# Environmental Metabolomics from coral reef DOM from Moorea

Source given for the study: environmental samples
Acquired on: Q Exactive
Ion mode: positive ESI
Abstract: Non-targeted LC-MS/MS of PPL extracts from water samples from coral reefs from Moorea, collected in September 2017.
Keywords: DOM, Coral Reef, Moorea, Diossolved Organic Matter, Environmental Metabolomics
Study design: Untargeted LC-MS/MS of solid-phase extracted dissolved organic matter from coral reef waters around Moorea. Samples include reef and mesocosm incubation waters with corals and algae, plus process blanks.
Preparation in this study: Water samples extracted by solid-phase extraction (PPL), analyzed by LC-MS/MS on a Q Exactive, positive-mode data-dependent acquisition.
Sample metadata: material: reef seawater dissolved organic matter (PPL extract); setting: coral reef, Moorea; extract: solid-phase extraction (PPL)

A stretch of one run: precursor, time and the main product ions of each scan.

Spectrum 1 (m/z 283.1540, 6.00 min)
107.0857	358
119.0858	320
121.1013	274
133.1012	359
135.0806	315
137.0964	273
159.1169	284
161.1327	259
165.0913	293
173.1328	283
177.1277	265
201.1276	369
205.1228	434
219.1383	935
223.1322	397
247.1331	617
265.1430	999
283.1511	588

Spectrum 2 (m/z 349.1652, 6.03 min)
109.0648	219
119.0858	224
145.1014	227
157.1018	254
171.1170	206
197.1327	212
219.0657	210
225.1288	204
229.1225	208
243.1383	276
257.1535	285
267.1378	200
285.1487	538
303.1595	396
313.1431	397
331.1542	601
331.1910	231
349.1642	999

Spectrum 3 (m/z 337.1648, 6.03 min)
107.0857	266
109.0649	243
145.1015	286
171.1169	269
185.1328	258
213.1273	270
217.1234	290
231.1387	320
245.1542	285
255.1380	293
259.1332	314
273.1487	669
291.1591	403
301.1432	594
301.1797	288
319.1541	952
319.1903	242
337.1638	999

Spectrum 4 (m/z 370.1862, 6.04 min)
229.1237	185
243.1380	269
245.1539	134
247.1334	170
261.1484	177
271.1331	275
275.1277	180
289.1434	493
293.1382	222
299.1277	140
307.1539	453
317.1382	432
317.1751	296
321.1334	157
335.1490	999
335.1857	262
353.1600	634
370.1846	153

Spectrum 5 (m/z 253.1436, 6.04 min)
93.0700	139
97.0649	258
107.0856	279
111.0805	152
119.0857	151
123.0806	202
125.0962	175
133.1012	119
147.1170	169
151.0756	158
151.1119	158
175.1118	167
189.1277	275
193.1224	319
207.1382	880
217.1226	544
235.1331	999
253.1430	671

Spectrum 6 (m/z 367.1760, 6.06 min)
107.0857	444
109.0650	414
119.0855	448
123.0805	377
135.0804	389
157.1013	363
171.1169	395
173.0962	366
243.1381	510
257.1532	465
285.1486	793
289.1439	370
303.1592	838
321.1697	514
331.1537	730
332.1560	409
349.1654	999
367.1733	898

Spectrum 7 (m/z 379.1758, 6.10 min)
109.0650	179
135.0807	178
145.1010	221
157.1013	193
179.0340	304
187.1124	181
199.1118	179
255.1381	194
269.1537	255
273.1482	180
287.1637	210
297.1484	329
301.1432	182
315.1589	435
333.1701	310
343.1540	412
361.1649	539
379.1740	999

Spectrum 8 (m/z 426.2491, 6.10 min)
79.0545	130
94.0652	134
95.0492	117
96.0808	999
97.0650	151
99.0441	752
114.0913	166
143.1069	142
184.0970	144
231.1386	124
277.1429	119
327.1606	139
345.1715	192
373.1670	176
391.1775	318
408.2391	693
409.1882	169
426.2527	402

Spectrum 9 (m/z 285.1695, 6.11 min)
81.0701	226
95.0856	290
107.0856	140
119.0857	140
123.0805	291
137.1326	999
147.0805	202
163.1117	200
165.0912	847
181.0863	165
193.0860	515
203.1433	317
209.1174	141
211.0965	939
221.1536	170
227.1277	484
249.1485	327
267.1592	399

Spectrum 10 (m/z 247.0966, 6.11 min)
113.0598	999
121.0284	63
131.0856	45
135.0804	157
145.1010	39
159.0807	122
159.1173	47
173.0963	49
173.1328	52
187.0755	180
187.1115	80
188.0831	68
201.0910	45
201.1278	76
215.0705	74
219.1018	47
229.1216	85
247.0970	180

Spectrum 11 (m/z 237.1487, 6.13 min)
93.0699	48
99.0440	41
107.0856	47
109.0649	53
111.0206	75
119.0857	43
121.0648	58
131.0855	52
135.0804	63
137.0599	52
159.1170	258
163.0756	91
173.1327	48
177.1275	96
181.0860	147
191.1067	40
219.1381	108
237.1486	999

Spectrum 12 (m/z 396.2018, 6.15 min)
179.0341	903
187.1120	120
205.1224	143
259.0966	395
269.1543	131
277.1066	109
283.1327	121
297.1486	185
301.1432	107
315.1220	107
315.1591	440
325.1432	116
333.1695	999
343.1544	356
361.1272	159
361.1650	597
379.1369	158
379.1757	408

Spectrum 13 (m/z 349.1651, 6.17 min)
119.0856	220
123.0806	171
145.1013	173
157.1018	167
171.1167	237
197.1323	195
239.1432	169
243.1381	218
257.1534	258
271.1334	169
285.1488	354
289.1435	176
303.1590	311
313.1429	315
313.1796	198
331.1542	545
331.1906	205
349.1646	999

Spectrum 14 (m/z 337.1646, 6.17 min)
83.0493	265
107.0855	308
119.0856	337
149.0962	326
157.1013	266
159.1172	325
171.1170	313
213.1277	335
217.1226	272
231.1380	322
245.1540	281
255.1382	340
259.1331	292
273.1486	623
291.1588	404
301.1431	517
319.1540	813
337.1646	999

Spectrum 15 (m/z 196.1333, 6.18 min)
150.0915	108
150.1277	30
164.1071	38
178.1228	999
196.1334	802

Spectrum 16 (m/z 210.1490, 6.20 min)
81.0701	83
91.0542	57
93.0702	80
95.0851	53
105.0697	54
107.0859	103
119.0852	67
121.1013	92
123.1166	82
136.0753	68
147.1173	131
150.0913	369
154.0857	53
164.1066	69
182.1548	86
192.0474	74
192.1383	979
210.1486	999

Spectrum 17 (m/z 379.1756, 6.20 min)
99.0442	340
107.0856	232
119.0857	223
145.1011	190
157.1016	203
171.1171	244
255.1384	276
269.1540	303
273.1487	194
287.1643	196
297.1484	320
301.1432	222
315.1593	541
325.1440	189
333.1707	308
343.1538	421
361.1649	651
379.1748	999

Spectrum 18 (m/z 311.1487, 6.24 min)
81.0701	178
97.0649	208
109.0649	219
127.0754	228
137.0599	999
167.0703	325
177.0914	232
187.1116	198
205.1226	509
215.1071	191
229.1224	236
233.1174	970
247.1331	294
251.1275	450
257.1173	240
275.1279	293
293.1381	318
311.1471	203

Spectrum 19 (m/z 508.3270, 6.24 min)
81.0700	26
89.0598	75
93.0700	39
110.0965	694
133.0860	49
416.3164	53
434.3268	124
454.2959	27
472.3062	179
490.3168	593
508.3277	999

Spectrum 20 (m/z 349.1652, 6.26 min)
109.0648	188
119.0857	177
145.1013	177
157.1013	215
171.1170	202
225.1282	184
243.1382	310
257.1535	240
267.1381	240
271.1332	194
285.1485	428
285.1843	188
303.1591	332
313.1430	326
313.1794	178
331.1540	578
331.1906	274
349.1638	999

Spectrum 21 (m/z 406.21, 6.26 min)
81.0702	31
93.0700	43
107.0858	35
109.0649	34
119.0857	40
133.1014	31
147.0804	34
216.1751	999
272.2016	31
296.1652	36
325.1429	42
343.1550	34
353.1758	36
371.1461	76
371.1863	45
388.1801	48
389.1573	102
389.1997	42

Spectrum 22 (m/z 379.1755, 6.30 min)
105.0700	220
133.1012	240
145.1012	234
157.1011	271
159.1172	233
161.0961	235
171.1167	278
187.1123	252
255.1382	231
269.1538	330
287.1641	293
297.1485	367
301.1433	234
315.1593	579
333.1698	353
343.1540	441
361.1646	705
379.1741	999

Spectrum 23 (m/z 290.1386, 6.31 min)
133.0285	100
135.0441	93
183.1170	107
194.0728	40
209.0964	999
211.1119	258
227.1069	309
255.1016	415
273.1121	911
290.1390	65

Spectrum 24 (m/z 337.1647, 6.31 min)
107.0856	283
119.0856	271
145.1013	277
159.1168	285
171.1169	336
217.1219	290
227.1431	262
231.1381	420
245.1542	362
255.1380	428
259.1331	302
273.1484	559
291.1589	617
301.1431	511
301.1798	320
319.1540	786
319.1898	257
337.1636	999

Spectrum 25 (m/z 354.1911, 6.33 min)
87.0441	194
101.0599	371
217.1228	193
231.1382	195
245.1175	184
245.1537	224
255.1376	179
259.1330	157
263.1279	434
273.1486	400
291.1592	498
301.1433	373
301.1796	179
319.1541	999
319.1907	188
337.1280	146
337.1646	928
354.1962	240

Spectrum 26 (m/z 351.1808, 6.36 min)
107.0856	316
109.0649	322
145.1012	324
159.1173	402
161.0966	295
171.1170	321
185.1324	282
227.1425	303
259.1330	303
269.1537	408
273.1482	284
287.1281	366
287.1642	563
305.1377	361
305.1745	338
315.1591	606
333.1698	714
351.1814	999

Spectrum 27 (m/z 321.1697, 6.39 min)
107.0855	149
119.0858	151
145.1010	180
159.1167	154
171.1170	159
173.0964	151
173.1326	150
175.1122	142
215.1434	178
229.1229	149
243.1384	166
257.1537	284
261.1487	287
275.1644	236
285.1486	260
303.1245	170
303.1592	538
321.1692	999

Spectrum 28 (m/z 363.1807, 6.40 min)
133.1012	185
145.1013	187
157.1015	180
171.1166	169
187.1118	175
243.1384	170
271.1340	167
271.1686	206
281.1533	209
285.1485	199
299.1639	344
303.1591	175
317.1387	179
317.1751	270
327.1592	329
345.1329	288
345.1707	513
363.1797	999

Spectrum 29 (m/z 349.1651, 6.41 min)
107.0857	192
119.0854	198
145.1013	187
157.1013	182
171.1172	219
187.1124	202
197.1331	197
229.1230	184
243.1387	259
257.1533	257
271.1332	204
285.1487	436
303.1591	424
313.1432	280
313.1799	189
331.1541	544
331.1904	284
349.1639	999

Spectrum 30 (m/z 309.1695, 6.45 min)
93.0699	314
95.0492	309
107.0857	389
119.0858	316
133.1013	324
135.0806	312
145.1014	452
157.1014	311
159.1172	415
161.0963	308
185.1328	320
217.1227	350
231.1379	341
245.1538	735
273.1484	744
291.1588	644
291.1953	329
309.1686	999
